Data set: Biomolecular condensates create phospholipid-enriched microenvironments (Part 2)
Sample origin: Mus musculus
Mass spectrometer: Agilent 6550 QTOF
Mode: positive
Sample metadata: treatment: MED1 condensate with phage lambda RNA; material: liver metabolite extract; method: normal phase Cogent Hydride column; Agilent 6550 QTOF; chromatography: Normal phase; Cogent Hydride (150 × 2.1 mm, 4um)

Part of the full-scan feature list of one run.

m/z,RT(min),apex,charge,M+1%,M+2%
654.5,1.27,4.4e4,-,-,-
728.6,1.27,3.8e4,1,43,-
869.4,1.28,8.5e5,1,59,18
686.6,1.28,1.1e5,1,45,-
801.6,1.28,9.3e4,1,52,17
1177.5,1.28,7.7e4,1,68,24
927.4,1.28,4.9e4,1,59,-
672.5,1.28,4.2e4,-,-,-
658.5,1.28,3.9e4,1,42,-
663.5,1.30,4.4e6,1,47,10
885.4,1.30,3.7e6,1,57,17
902.4,1.30,9.8e5,1,59,17
721.5,1.30,2.8e5,1,48,13
680.5,1.30,2.5e5,1,47,11
1345.1,1.30,1.9e5,-,-,-
1345.6,1.30,1.7e5,1,30,-
1344.6,1.30,1.0e5,-,-,-
902.9,1.30,6.3e4,-,-,-
708.5,1.30,4.9e4,1,52,-
943.4,1.32,1.1e5,1,63,21
623.4,1.32,4.9e4,1,43,-
1342.9,1.32,4.3e4,1,97,-
647.5,1.33,2.6e5,1,46,12
637.3,1.33,8.4e4,1,33,-
420.3,1.35,2.8e5,1,36,10
654.3,1.35,2.1e5,1,35,8
281.3,1.35,1.5e5,1,20,-
473.3,1.35,1.0e5,1,47,20
171.1,1.35,4.0e4,-,-,-
923.3,1.35,3.8e4,1,60,-
442.3,1.37,6.2e4,1,28,-
438.3,1.38,3.1e5,1,27,14
149.0,1.38,1.1e5,-,-,-
327.1,1.38,9.8e4,-,-,-
313.1,1.38,9.3e4,1,23,-
325.3,1.38,6.7e4,-,-,-
163.1,1.38,6.5e4,-,-,-
579.5,1.38,6.4e4,-,-,-
369.1,1.38,5.9e4,-,-,-
339.3,1.38,5.9e4,1,26,-
327.3,1.38,4.3e4,-,-,-
294.2,1.38,4.2e4,-,-,-
314.3,1.38,4.0e4,-,-,-
502.3,1.40,1.1e6,1,31,7
485.3,1.40,9.9e5,1,30,6
543.3,1.40,2.0e5,1,35,-
337.2,1.40,6.1e4,-,-,-
530.3,1.40,5.8e4,1,40,-
325.2,1.40,4.4e4,-,-,-
452.3,1.42,3.7e5,1,24,18
392.3,1.42,1.1e5,-,-,-
393.3,1.43,1.4e7,1,24,3
376.3,1.43,5.9e6,1,21,3
751.5,1.43,2.7e5,1,45,-
434.3,1.43,2.0e5,1,28,-
421.3,1.43,9.7e4,1,29,-
768.5,1.43,8.5e4,1,49,-
414.2,1.43,4.0e4,-,-,-
209.2,1.45,2.8e5,1,6,-
198.2,1.45,1.8e5,-,-,-
193.2,1.45,8.1e4,-,-,-
163.1,1.45,7.0e4,-,-,-
256.2,1.45,6.2e4,-,-,-
424.3,1.45,6.0e4,-,-,-
272.2,1.45,4.6e4,-,-,-
338.3,1.47,6.8e6,1,22,3
226.2,1.47,2.1e6,1,15,-
228.2,1.47,1.5e6,1,14,-
675.7,1.47,8.2e5,1,50,13
244.2,1.47,8.0e5,1,14,-
208.2,1.47,3.3e5,-,-,-
444.4,1.47,2.1e5,-,-,-
771.6,1.47,1.4e5,1,54,-
191.1,1.47,1.4e5,1,16,-
173.1,1.47,1.2e5,-,-,-
254.2,1.47,1.1e5,-,-,-
211.2,1.47,9.2e4,-,-,-
337.3,1.47,9.0e4,-,-,-
431.4,1.47,6.7e4,1,28,-
242.2,1.47,6.1e4,-,-,-
181.2,1.47,5.5e4,-,-,-
210.2,1.47,4.7e4,-,-,-
224.2,1.47,4.6e4,-,-,-
175.1,1.47,3.8e4,-,-,-
310.3,1.48,1.3e5,1,23,16
399.2,1.48,1.0e5,-,-,-
242.2,1.48,8.4e4,-,-,-
334.3,1.48,8.2e4,-,-,-
95.1,1.48,5.2e4,-,-,-
673.7,1.48,3.9e4,-,-,-
295.2,1.48,3.7e4,-,-,-
352.3,1.50,1.1e6,1,24,24
354.3,1.50,5.6e5,1,25,5
415.2,1.50,1.8e5,1,27,8
378.3,1.50,6.5e4,-,-,-
410.4,1.50,5.0e4,-,-,-
212.2,1.50,3.9e4,-,-,-
336.3,1.51,1.8e6,1,23,-
387.2,1.51,1.0e6,1,23,3
404.2,1.51,4.5e5,1,26,5
